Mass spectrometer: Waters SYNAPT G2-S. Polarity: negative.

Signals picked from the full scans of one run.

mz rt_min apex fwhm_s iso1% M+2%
315.254 0.96 2.7e2 17 - -
156.895 0.96 2.5e2 96 - -
213.114 0.96 1.2e2 26 - -
349.205 1.04 3.6e2 26 - -
580.032 1.04 2.1e2 61 - -
354.219 1.04 2.0e2 29 - -
170.834 1.04 2.0e2 29 - -
161.893 1.04 1.9e2 67 - -
190.888 1.04 1.8e2 26 - -
173.030 1.04 1.7e2 38 - -
296.043 1.04 1.6e2 58 - -
180.859 1.04 1.5e2 17 - -
146.898 1.04 1.4e2 26 - -
485.349 1.04 1.3e2 20 - -
199.098 1.04 1.2e2 20 - -
119.976 1.09 3.9e2 162 - -
230.097 1.09 3.2e2 104 - -
469.155 1.09 2.3e2 23 - -
338.207 1.09 2.1e2 84 - -
301.074 1.09 2.0e2 29 - -
651.294 1.09 1.6e2 37 - -
130.984 1.09 1.6e2 38 - -
160.976 1.09 1.5e2 20 - -
261.041 1.09 1.3e2 38 - -
287.186 1.09 1.3e2 21 - -
554.263 1.14 2.3e2 219 - -
261.134 1.14 2.2e2 49 - -
310.149 1.14 2.0e2 162 - -
257.042 1.19 4.0e2 136 - -
348.954 1.19 2.7e2 93 - -
461.160 1.19 2.6e2 78 - -
580.259 1.19 2.3e2 47 - -
153.973 1.19 2.0e2 98 - -
254.043 1.19 1.7e2 58 - -
293.141 1.19 1.7e2 134 - -
164.894 1.19 1.6e2 49 - -
169.088 1.19 1.4e2 35 - -
469.284 1.24 3.8e2 12 - -
186.045 1.24 2.7e2 29 - -
166.926 1.24 2.0e2 55 - -
